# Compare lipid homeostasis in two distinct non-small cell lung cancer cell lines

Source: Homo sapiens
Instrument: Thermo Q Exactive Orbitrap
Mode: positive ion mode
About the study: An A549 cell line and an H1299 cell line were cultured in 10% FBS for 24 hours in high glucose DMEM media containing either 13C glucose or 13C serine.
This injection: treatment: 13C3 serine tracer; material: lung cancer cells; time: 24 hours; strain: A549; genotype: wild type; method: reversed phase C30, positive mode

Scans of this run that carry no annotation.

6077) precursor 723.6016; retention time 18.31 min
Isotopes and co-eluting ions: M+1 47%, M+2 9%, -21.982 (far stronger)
59.0493 27
61.0305 20
62.0252 19
91.9973 39
115.9520 20
271.9546 20
272.2216 20
505.3552 27
699.6418 29
723.5998 999

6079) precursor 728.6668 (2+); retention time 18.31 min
57.4382 30
67.4795 30
100.1118 47
105.0699 318
117.0699 110
122.0966 44
131.0857 166
140.1795 32
141.0693 40
145.1009 56
336.5022 34
340.9354 46
355.2988 126
367.3010 45
384.3259 999
386.3413 191
401.3527 408
416.5738 42
647.6296 60
649.6268 38
665.5969 78
757.6276 34

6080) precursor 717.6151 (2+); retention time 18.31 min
91.9909 54
95.0854 107
97.1009 50
105.0698 999
106.0735 71
109.1007 48
117.0698 199
120.0805 52
122.0962 198
131.0856 302
135.0743 46
143.0848 70
145.1008 105
157.1015 51
174.1503 47
269.1914 56
355.3001 133
356.3020 75
372.3236 215
382.3111 113
384.3255 807
385.3291 446
386.3412 577
387.3444 641
399.3371 134
400.3198 86
401.3539 335
402.3539 156
403.3682 88
404.3700 193
417.3464 180
520.5449 65
558.9985 54
589.8009 57
681.5927 62
720.7957 63

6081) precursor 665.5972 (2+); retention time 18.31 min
55.0544 31
57.0702 12
83.0856 59
95.0852 19
97.1010 12
100.1120 981
105.0699 11
109.1011 13
117.1384 182
294.2787 11
355.2975 10
364.3566 220
366.3723 224
381.3835 999
383.3989 962
384.3252 25
497.2707 10
629.6320 15
647.6442 716

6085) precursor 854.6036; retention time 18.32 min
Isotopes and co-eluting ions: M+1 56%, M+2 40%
60.0808 13
86.0963 73
124.9999 25
184.0732 999

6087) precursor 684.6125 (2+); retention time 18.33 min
53.4155 51
53.8291 50
67.1169 55
67.9196 55
99.7282 57
100.1121 324
101.1155 173
101.1498 55
105.0698 555
106.0730 87
117.0697 296
118.0498 104
118.0736 74
122.0963 106
129.0694 83
131.0852 239
132.0890 108
139.0927 74
145.1006 130
173.1310 80
355.2101 87
356.3028 173
358.3082 73
366.3639 172
381.3841 85
382.3866 517
383.3875 396
384.3243 873
385.3290 999
386.3406 159
401.3503 218
402.3573 352
431.3152 78
486.3188 77
648.6409 561

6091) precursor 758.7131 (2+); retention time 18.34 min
74.0963 176
81.0699 24
83.0857 21
91.9978 23
95.0852 26
97.1006 18
105.0698 416
117.0699 78
122.0965 58
131.0856 109
132.8263 11
143.0854 15
145.1012 40
157.1007 13
159.1166 19
173.1323 20
184.0733 34
187.1476 18
201.1631 16
215.1797 16
229.1947 14
322.3105 18
354.2729 11
355.2985 75
367.2992 27
384.3257 522
386.3409 68
401.3520 265
403.3647 17
412.3557 33
414.3726 999
429.3863 16
431.3995 219
438.0870 12
482.6700 11
695.6425 73

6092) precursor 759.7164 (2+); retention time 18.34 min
59.0605 109
74.0963 341
86.0964 92
91.9918 46
95.0857 37
105.0698 640
106.0733 120
117.0697 108
120.0804 52
122.0963 106
124.9996 38
131.0856 179
132.0886 61
145.1010 72
184.0732 755
355.2979 69
356.3012 69
367.3035 40
368.3033 41
379.5907 36
384.3259 484
385.3288 528
386.3405 56
387.3437 55
401.3523 213
402.3571 188
412.3549 39
413.3600 41
414.3722 868
415.3764 999
431.3984 165
432.4029 179
540.2653 35
696.6439 117
697.8109 38
729.0292 35

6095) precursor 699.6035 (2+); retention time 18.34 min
74.3821 61
77.5602 62
79.5892 59
105.0699 764
117.0699 136
121.1368 84
122.0963 201
131.0859 209
144.3295 74
154.7765 70
173.1342 78
270.5570 84
355.2985 146
382.3094 215
384.3254 999
399.3361 142
400.3596 429
401.3518 286
417.3421 106
505.1678 83
663.5746 115

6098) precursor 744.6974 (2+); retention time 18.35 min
59.0605 68
60.0810 136
67.0545 21
69.0699 32
81.0698 28
83.0856 26
95.0854 44
105.0699 532
117.0697 100
118.5948 23
121.1012 34
122.0959 59
123.1170 23
131.0854 143
145.1015 63
159.1166 24
184.0732 176
187.1487 33
261.3351 23
331.4018 22
339.0178 25
355.2982 120
367.2996 27
382.3107 39
384.3258 735
386.3414 999
399.3381 33
400.3596 110
401.3528 351
403.3676 255
414.3717 132
417.3420 37
603.5338 37
663.5778 44
667.6150 109
681.5953 32

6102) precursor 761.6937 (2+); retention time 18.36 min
60.0810 18
86.0963 78
124.9998 37
184.0732 999
185.0768 140

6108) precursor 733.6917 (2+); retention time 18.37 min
64.1238 44
80.1897 36
83.0852 44
85.8449 39
86.0962 73
103.3022 49
105.0697 375
106.0732 152
117.0699 73
122.0956 69
124.9999 79
131.0854 135
145.1006 56
184.0733 999
185.0770 57
187.1458 55
355.2995 61
356.3005 91
384.3248 417
385.3286 693
386.3363 326
387.3423 335
388.3494 352
389.3492 192
401.3525 196
402.3550 344
403.3596 111
404.3678 112
405.3753 81
406.3741 50
504.7816 61
571.9655 53
666.5972 155
670.6212 120

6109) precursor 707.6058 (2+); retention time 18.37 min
50.3918 29
57.2787 34
67.5027 29
69.2872 27
71.8055 32
88.5515 35
88.9398 35
92.4319 39
143.7355 35
160.8282 35
167.8303 35
174.6315 37
184.0728 55
272.9023 40
485.1927 48
627.8791 36
707.6044 999

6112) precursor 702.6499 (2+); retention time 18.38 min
81.0698 22
83.0855 23
91.0543 23
95.0854 33
105.0698 384
106.0733 63
109.1014 22
117.0698 191
118.0732 43
122.0965 56
131.0854 259
132.0885 57
143.0853 29
145.1012 110
146.1049 28
157.1011 23
159.1171 39
171.1167 33
173.1329 29
187.1481 34
188.1510 21
201.1636 42
229.1958 18
286.2183 18
355.2992 113
356.3024 165
358.3100 305
367.2994 26
368.3015 51
375.3370 80
384.3255 815
385.3289 999
401.3524 384
402.3554 442
639.5823 29
666.6019 117

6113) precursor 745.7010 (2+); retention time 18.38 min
57.0700 62
58.6203 69
60.0808 174
69.0700 57
81.0700 76
83.0854 97
85.5437 56
95.0856 64
105.0698 732
106.0731 118
109.1008 68
117.0696 165
122.0962 141
131.0855 182
143.8158 58
145.1008 78
150.5452 62
157.3548 65
184.0735 226
185.0771 65
216.0662 56
355.2978 103
356.3016 64
384.3252 999
385.3292 618
386.3421 697
387.3447 881
400.3490 74
401.3528 665
402.3577 338
403.3679 110
404.3717 133
604.5378 173
664.5699 71
665.5994 81
674.3522 82

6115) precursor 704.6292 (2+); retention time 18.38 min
66.4143 80
69.4680 77
75.2434 72
77.4647 77
87.6789 77
105.0696 561
106.0731 255
109.9666 73
112.9375 84
117.0697 175
122.0962 110
131.0854 212
132.0884 164
162.7606 83
173.2018 99
199.9382 87
235.0132 88
286.2617 97
348.4443 90
355.1329 89
356.3012 167
358.3103 146
359.3138 617
359.4173 80
360.3150 378
376.3397 145
384.3249 344
385.3294 999
386.3330 940
387.3365 338
401.3532 131
402.3546 404
403.3586 481
404.3607 190
528.2278 103
704.6310 604

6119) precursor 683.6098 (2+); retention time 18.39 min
67.0543 23
81.0699 40
83.0856 31
95.0858 31
100.1119 609
101.1153 171
105.0699 331
117.0696 168
117.1386 107
118.1419 44
122.0964 50
131.0855 215
143.0859 34
145.1005 85
157.1014 24
173.1330 36
187.1476 31
215.1785 31
233.2288 22
243.2092 20
337.2897 24
355.2973 134
364.3571 111
365.3600 224
366.3655 125
367.2975 36
381.3835 418
382.3865 828
383.3897 603
384.3255 999
386.3409 55
401.3520 278
457.3707 20
635.6083 26
645.6225 25
647.6349 942

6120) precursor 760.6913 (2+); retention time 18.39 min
60.0809 15
86.0963 75
124.9996 33
184.0733 999
384.3251 13

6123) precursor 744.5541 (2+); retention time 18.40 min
55.0545 38
57.0700 77
59.0606 57
60.0809 164
67.0543 86
69.0699 102
81.0698 110
83.0853 88
95.0854 160
97.1011 81
105.0698 551
109.1008 122
111.1167 50
117.0699 94
121.1011 57
122.0963 107
123.1168 45
131.0858 127
135.1167 62
145.1009 60
184.0731 154
247.2422 48
265.2516 39
355.3000 91
367.2973 46
382.3098 54
384.3253 745
386.3413 999
399.3342 50
400.3585 110
401.3521 446
403.3679 274
414.3719 93
431.4006 37
603.5338 425
667.6091 66

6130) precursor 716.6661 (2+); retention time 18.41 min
53.8002 15
54.3758 15
62.2870 18
83.0856 22
97.9337 21
105.0697 560
109.1011 23
109.2673 22
117.0698 68
122.0964 78
131.0856 126
145.1008 56
214.7773 20
235.6183 23
266.8930 20
343.5078 22
355.2992 85
358.3090 85
372.3243 86
384.3254 728
385.3292 26
386.3408 999
387.3403 27
388.3481 23
401.3518 257
403.3665 235
472.7209 23
667.6073 88
688.1123 25

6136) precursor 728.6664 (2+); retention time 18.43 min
77.4935 35
89.0118 31
97.5617 26
105.0698 330
117.0699 121
122.0965 46
131.0854 156
145.1011 67
159.1166 54
174.3592 43
174.3883 33
187.1469 46
211.7957 34
264.2688 36
272.4852 33
355.2992 98
355.9309 41
356.1304 34
384.3257 999
386.3410 189
392.6382 35
401.3514 433
401.4986 34
403.3670 77
647.6312 44
665.5930 85

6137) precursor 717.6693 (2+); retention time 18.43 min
57.5024 47
81.0700 69
83.0854 68
95.0859 61
105.0698 999
106.0732 110
117.0696 167
122.0965 146
131.0855 244
145.1012 105
202.6494 47
355.1374 52
355.2984 140
358.3103 97
359.3160 75
362.7947 54
368.3018 48
372.3253 192
382.3102 179
384.3253 794
385.3285 460
386.3406 602
387.3447 837
387.4749 53
399.3354 98
400.3205 154
401.3523 415
402.3551 154
403.3683 138
404.3700 157
417.3470 195
483.2605 54
569.9995 52
656.7200 53
663.5788 61
668.6156 135

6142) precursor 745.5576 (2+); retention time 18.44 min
55.0544 132
60.0809 158
67.0542 208
69.0699 209
81.0699 251
83.0854 215
95.0854 300
97.1011 158
105.0699 723
106.0733 134
109.1008 207
111.1164 80
117.0698 105
121.1012 145
122.0965 111
131.0851 204
135.1171 147
184.0739 99
265.2532 127
355.2977 185
356.3024 117
367.2982 83
384.3252 855
385.3294 503
386.3406 735
387.3441 706
401.3539 525
402.3539 192
403.3672 175
404.3714 209
414.3697 87
415.3726 72
603.5361 100
604.5379 999
668.6094 75
695.2979 76

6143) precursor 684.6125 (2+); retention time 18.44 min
88.9499 59
100.1121 298
101.1151 193
105.0697 671
106.0731 128
117.0696 238
117.1386 77
118.0496 203
122.0962 90
128.8117 68
131.0857 315
132.0881 99
145.1012 114
178.0814 71
181.9437 65
187.7458 63
192.0864 66
192.5553 72
326.5168 74
353.7831 77
355.2988 159
356.3021 84
358.3113 169
365.3586 101
366.3625 105
381.3828 188
382.3861 469
383.3889 375
384.3250 810
384.3927 174
385.3284 999
386.3398 183
401.3524 213
402.3560 293
646.6288 109
648.6349 460

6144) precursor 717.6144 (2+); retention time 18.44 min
69.0699 51
81.0696 75
105.0697 999
106.0733 128
117.0697 167
120.0804 64
121.4470 42
122.0960 227
131.0853 208
143.0849 71
145.1006 92
166.9651 49
280.8415 42
355.2983 103
356.3024 85
359.3170 60
367.2977 77
372.3250 193
381.0224 55
382.3088 127
382.3557 53
384.3257 839
385.3285 384
386.3413 462
387.3441 630
399.3359 111
400.3218 137
401.3510 342
402.3551 182
403.3670 114
404.3704 130
417.3470 193
432.9650 50
610.0118 53
658.6642 51
663.5720 52

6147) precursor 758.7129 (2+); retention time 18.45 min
69.0700 17
74.0964 272
81.0695 25
83.0854 16
83.3594 13
91.0539 17
93.0700 13
95.0854 31
105.0698 441
107.0847 14
109.1012 21
117.0698 67
119.0853 20
122.0966 69
123.1166 15
131.0854 95
145.1008 31
159.1165 17
173.1325 19
184.0732 30
187.1484 26
188.1971 12
201.1637 20
294.7721 13
337.2888 17
355.2987 75
361.2732 33
367.2991 23
384.3259 590
386.3411 87
401.3524 308
403.3687 22
412.3556 39
414.3726 999
431.3990 201
695.6390 64

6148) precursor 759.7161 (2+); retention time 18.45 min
59.0606 255
69.0696 33
74.0964 440
81.0696 43
86.0964 32
91.9914 49
95.0855 33
95.2833 33
97.1008 37
105.0699 598
106.0733 119
117.0698 126
122.0964 82
130.3969 32
131.0856 151
145.1019 79
184.0730 370
208.7848 39
214.6809 34
355.3001 66
356.3034 67
368.3031 40
384.3260 482
385.3283 614
386.3399 76
387.3434 91
401.3510 191
402.3544 304
411.8201 35
414.3726 799
415.3760 999
431.4012 193
432.4032 213
483.0884 48
562.7285 42
696.6411 102

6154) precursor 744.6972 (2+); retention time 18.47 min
55.0545 94
57.0701 77
59.0605 59
60.0809 131
67.0542 181
69.0698 255
71.0855 51
81.0698 219
83.0854 246
93.0696 52
95.0854 283
97.1011 181
105.0697 425
107.0853 81
109.1010 179
111.1166 101
117.0698 94
121.1011 187
123.1164 59
131.0855 89
135.1168 140
149.1326 84
184.0735 55
247.2413 46
265.2518 156
308.2939 95
339.2887 86
355.2978 74
384.3252 674
386.3411 782
400.3583 81
401.3520 280
403.3673 170
414.3709 97
603.5342 999
667.6115 62

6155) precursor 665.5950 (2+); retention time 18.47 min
55.0544 21
57.0702 10
81.0697 10
83.0853 44
91.9914 15
95.0854 15
100.1119 916
109.1007 12
117.1385 196
267.2664 10
364.3566 215
366.3721 263
381.3833 999
383.3990 995
384.3223 22
629.6370 15
647.6440 647

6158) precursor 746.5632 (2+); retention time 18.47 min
69.0698 16
81.0698 15
83.0856 14
95.0855 14
97.1011 13
105.0698 160
109.1010 12
117.0697 106
119.0853 10
121.1008 10
122.0961 29
131.0853 145
143.0853 13
145.1010 48
157.1005 11
159.1169 20
171.1167 11
173.1328 18
184.0734 14
187.1480 24
201.1636 22
215.1797 18
229.1945 15
337.2869 13
353.2822 12
355.2988 142
367.2996 40
384.3255 999
401.3522 569
603.5342 12
665.5968 174

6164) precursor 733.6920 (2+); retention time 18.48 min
56.0299 61
67.8637 69
69.2875 81
81.0699 79
105.0697 489
106.0732 211
117.0696 138
117.1605 60
122.0961 158
125.1374 63
131.0857 222
132.0890 84
169.7812 64
184.0730 479
185.4394 67
203.5945 67
254.1748 63
287.8768 65
347.8764 69
355.3011 80
356.3046 157
384.3256 570
385.3286 999
386.3365 358
387.3434 551
388.3468 674
389.3483 179
401.3527 285
402.3566 448
403.3616 151
404.3692 159
405.3737 176
406.3717 85
496.4540 85
666.5996 109

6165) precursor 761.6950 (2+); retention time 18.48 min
60.0809 22
86.0963 76
124.9998 33
184.0732 999
185.0769 131
384.3259 14
385.3282 21

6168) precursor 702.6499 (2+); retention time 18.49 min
69.0699 23
81.0698 26
83.0854 24
91.0543 22
95.0855 34
97.1012 24
105.0698 457
106.0731 65
117.0697 203
118.0731 42
120.0803 28
122.0964 66
131.0856 277
132.0889 51
143.0849 29
145.1009 80
146.1039 34
159.1164 44
173.1320 36
187.1479 55
201.1636 33
215.1800 32
283.2057 31
355.2978 104
356.3025 166
358.3100 338
367.2976 41
368.3026 60
375.3358 75
384.3258 859
385.3288 999
386.3410 27
401.3520 413
402.3556 453
639.5763 30
666.5986 112

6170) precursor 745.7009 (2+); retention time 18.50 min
57.0701 58
60.0808 129
67.0542 148
69.0700 207
81.0698 177
83.0856 195
95.0854 276
97.1009 190
105.0698 535
106.0730 92
107.0857 57
109.1009 134
111.1167 70
117.0698 124
121.1009 147
122.0964 93
131.0854 100
135.1170 100
149.1326 62
265.2516 102
355.2987 99
356.3019 72
384.3254 676
385.3292 455
386.3414 441
387.3442 503
399.3382 61
400.3581 62
401.3530 402
402.3569 222
403.3665 111
404.3697 106
603.5325 117
604.5370 999
665.5921 62
668.6176 82

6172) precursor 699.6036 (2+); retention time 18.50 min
53.8371 60
53.8765 70
55.1950 72
60.0958 59
63.5590 69
68.5595 72
105.0699 800
117.0697 144
120.0809 101
122.0961 159
131.0846 173
134.6587 76
137.4547 71
143.0855 135
145.1014 93
154.6432 73
176.5595 75
182.1280 90
182.9796 82
187.1496 102
225.4126 81
275.2427 87
296.3866 106
321.3481 88
355.3014 162
382.3103 384
384.3261 999
399.3363 219
400.3607 389
401.3521 389
417.3421 127
594.8375 84
661.7979 90
663.5776 113
695.0423 94

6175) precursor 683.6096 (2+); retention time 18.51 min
55.0544 34
81.0696 30
83.0854 45
91.9987 33
95.0855 50
100.1121 729
101.1154 199
105.0698 296
117.0699 195
117.1386 164
118.1421 31
122.0963 50
131.0856 253
143.0859 27
145.1014 108
173.1319 49
195.1178 28
201.1639 42
272.2023 28
355.3001 135
364.3561 107
365.3596 236
366.3627 154
367.2989 29
381.3836 463
382.3869 999
383.3897 697
384.3256 942
386.3406 50
399.3405 27
401.3525 307
407.8684 24
467.8537 24
476.4925 25
647.6353 970
665.5956 42

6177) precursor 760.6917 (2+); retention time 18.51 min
60.0810 18
86.0963 75
105.0698 13
124.9997 31
184.0732 999
384.3250 35
401.3522 17

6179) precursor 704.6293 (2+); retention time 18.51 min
71.8208 92
80.4151 84
105.0698 773
106.0734 288
117.0698 229
118.0729 98
131.0856 374
132.0883 115
165.4219 91
174.6665 100
184.0735 124
199.1412 101
201.4739 85
215.4087 98
291.5300 86
316.7506 96
356.3014 184
357.3039 102
358.3094 290
359.3167 429
359.3525 92
360.3163 340
384.3259 330
385.3287 999
386.3317 981
387.3368 413
401.3498 173
402.3550 580
403.3592 441
404.3589 244
433.2654 101
464.9531 111
496.2774 94
641.5917 137
668.6059 125
704.6341 631

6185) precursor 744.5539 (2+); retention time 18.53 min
55.0544 89
57.0700 79
59.0604 66
60.0809 141
67.0542 168
69.0699 211
81.0697 228
83.0853 221
95.0854 295
97.1011 160
105.0698 517
107.0853 55
109.1011 135
111.1167 71
117.0697 117
121.1008 182
122.0962 86
123.1168 75
131.0854 144
135.1164 137
145.1014 64
149.1328 58
184.0728 77
247.2411 73
265.2514 140
308.2931 76
339.2888 62
355.3000 107
384.3256 888
386.3412 997
400.3579 120
401.3524 338
403.3676 250
414.3744 89
603.5340 999
667.6110 98

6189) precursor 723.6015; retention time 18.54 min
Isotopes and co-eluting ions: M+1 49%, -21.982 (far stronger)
57.0542 16
59.0606 28
61.0038 14
91.9915 37
130.1727 20
245.1487 19
293.7916 22
306.8076 19
355.2107 18
376.0154 19
723.6002 999
